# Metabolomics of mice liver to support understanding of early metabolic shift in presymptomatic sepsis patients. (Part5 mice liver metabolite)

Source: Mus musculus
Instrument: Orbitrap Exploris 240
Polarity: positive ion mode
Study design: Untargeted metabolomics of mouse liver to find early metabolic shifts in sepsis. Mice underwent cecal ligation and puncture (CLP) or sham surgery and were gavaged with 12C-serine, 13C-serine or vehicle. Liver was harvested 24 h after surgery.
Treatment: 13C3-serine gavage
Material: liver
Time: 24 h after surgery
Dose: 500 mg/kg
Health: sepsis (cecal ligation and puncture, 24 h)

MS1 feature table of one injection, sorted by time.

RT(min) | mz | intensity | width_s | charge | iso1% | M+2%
1.08 | 171.053 | 6.6e5 | 3 | - | - | -
1.08 | 185.069 | 5.4e5 | 2 | - | - | -
1.08 | 84.081 | 2.8e5 | 6 | - | - | -
1.08 | 276.871 | 2.6e5 | 2 | - | - | -
1.08 | 275.208 | 1.1e5 | 4 | - | - | -
1.09 | 142.948 | 7.4e5 | 3 | - | - | -
1.09 | 120.966 | 4.5e5 | 3 | - | - | -
1.09 | 158.922 | 4.3e5 | 3 | - | - | -
1.09 | 174.896 | 4.0e5 | 3 | - | - | -
1.09 | 156.042 | 2.5e5 | 3 | - | - | -
1.09 | 278.881 | 2.0e5 | 3 | - | - | -
1.09 | 283.019 | 1.3e5 | 3 | - | - | -
1.09 | 86.909 | 1.1e5 | 3 | - | - | -
1.09 | 169.930 | 8.6e4 | 5 | - | - | -
1.10 | 310.187 | 1.7e5 | 3 | - | - | -
1.12 | 243.109 | 2.4e5 | 3 | - | - | -
1.12 | 142.026 | 2.1e5 | 3 | - | - | -
1.12 | 144.102 | 9.2e4 | 2 | - | - | -
1.13 | 88.039 | 7.3e5 | 3 | - | - | -
1.13 | 161.128 | 6.9e5 | 3 | - | - | -
1.13 | 191.139 | 4.5e5 | 3 | - | - | -
1.13 | 133.061 | 4.1e5 | 3 | - | - | -
1.13 | 157.074 | 3.2e5 | 3 | - | - | -
1.13 | 95.060 | 3.2e5 | 3 | - | - | -
1.13 | 74.024 | 2.3e5 | 2 | - | - | -
1.13 | 83.060 | 1.8e5 | 5 | - | - | -
1.13 | 173.021 | 1.2e5 | 4 | - | - | -
1.13 | 243.026 | 8.7e4 | 3 | - | - | -
1.14 | 108.011 | 9.7e5 | 3 | - | - | -
1.14 | 196.968 | 6.4e5 | 3 | - | - | -
1.14 | 163.978 | 5.3e5 | 3 | - | - | -
1.14 | 127.021 | 3.0e5 | 3 | - | - | -
1.14 | 116.034 | 3.0e5 | 3 | - | - | -
1.14 | 304.956 | 2.6e5 | 2 | - | - | -
1.14 | 363.007 | 2.1e5 | 3 | - | - | -
1.14 | 331.070 | 2.1e5 | 3 | - | - | -
1.14 | 197.952 | 1.9e5 | 3 | - | - | -
1.14 | 325.001 | 1.5e5 | 3 | - | - | -
1.14 | 262.140 | 1.3e5 | 3 | - | - | -
1.15 | 185.071 | 8.0e5 | 3 | - | - | -
1.15 | 125.000 | 6.1e5 | 3 | - | - | -
1.15 | 98.985 | 1.7e5 | 5 | - | - | -
1.15 | 204.087 | 1.2e5 | 3 | - | - | -
1.16 | 218.150 | 8.9e5 | 5 | 1 | 10 | -
1.16 | 175.144 | 6.3e5 | 2 | - | - | -
1.16 | 290.100 | 5.9e5 | 3 | - | - | -
1.16 | 283.998 | 3.3e5 | 3 | - | - | -
1.16 | 92.016 | 3.0e5 | 2 | - | - | -
1.16 | 216.063 | 2.0e5 | 3 | - | - | -
1.17 | 327.040 | 5.0e5 | 3 | - | - | -
1.17 | 189.980 | 4.4e5 | 3 | - | - | -
1.17 | 291.166 | 2.8e5 | 3 | - | - | -
1.17 | 248.161 | 1.2e5 | 4 | - | - | -
1.18 | 170.058 | 6.3e5 | 3 | - | - | -
1.18 | 326.108 | 5.0e5 | 3 | 1 | 14 | -
1.18 | 74.060 | 4.9e5 | 2 | - | - | -
1.18 | 290.087 | 3.6e5 | 3 | - | - | -
1.18 | 101.071 | 3.4e5 | 3 | - | - | -
1.18 | 262.151 | 2.3e5 | 2 | - | - | -
1.18 | 185.032 | 1.8e5 | 3 | - | - | -
1.18 | 72.044 | 9.7e4 | 7 | - | - | -
1.19 | 194.058 | 5.2e5 | 3 | - | - | -
1.19 | 131.053 | 4.7e5 | 4 | 1 | 9 | 10
1.19 | 227.114 | 4.7e5 | 3 | - | - | -
1.19 | 560.079 | 2.4e5 | 5 | - | - | -
1.19 | 169.058 | 2.2e5 | 3 | - | - | -
1.19 | 308.098 | 2.1e5 | 3 | - | - | -
1.19 | 179.055 | 1.2e5 | 4 | - | - | -
1.19 | 247.001 | 1.1e5 | 3 | - | - | -
1.19 | 115.039 | 1.0e5 | 4 | - | - | -
1.20 | 237.181 | 3.1e5 | 2 | - | - | -
1.20 | 119.118 | 2.0e5 | 3 | - | - | -
1.20 | 275.173 | 1.9e5 | 3 | - | - | -
1.20 | 332.193 | 1.1e5 | 3 | - | - | -
1.20 | 177.087 | 1.1e5 | 3 | - | - | -
1.21 | 104.107 | 8.1e5 | 2 | - | - | -
1.21 | 132.065 | 3.1e5 | 3 | - | - | -
1.21 | 178.107 | 2.9e5 | 3 | - | - | -
1.21 | 210.133 | 1.2e5 | 3 | - | - | -
1.21 | 204.098 | 1.2e5 | 3 | - | - | -
1.21 | 247.058 | 1.1e5 | 3 | - | - | -
1.21 | 257.124 | 1.0e5 | 4 | - | - | -
1.21 | 260.135 | 9.6e4 | 3 | - | - | -
1.21 | 158.092 | 8.7e4 | 3 | - | - | -
1.22 | 124.087 | 8.2e5 | 2 | - | - | -
1.22 | 153.092 | 6.6e5 | 3 | - | - | -
1.22 | 280.092 | 4.9e5 | 3 | - | - | -
1.22 | 154.134 | 4.6e5 | 2 | - | - | -
1.22 | 145.050 | 3.7e5 | 4 | - | - | -
1.22 | 261.120 | 3.7e5 | 3 | - | - | -
1.22 | 164.109 | 3.6e5 | 3 | - | - | -
1.22 | 247.985 | 3.4e5 | 3 | - | - | -
1.22 | 85.028 | 3.2e5 | 7 | - | - | -
1.22 | 76.076 | 3.2e5 | 3 | - | - | -
1.22 | 349.033 | 2.6e5 | 2 | - | - | -
1.22 | 140.143 | 1.8e5 | 3 | - | - | -
1.22 | 276.155 | 1.8e5 | 5 | - | - | -
1.22 | 106.086 | 1.6e5 | 3 | - | - | -
1.22 | 382.043 | 1.2e5 | 3 | - | - | -
1.22 | 180.621 | 1.1e5 | 2 | - | - | -
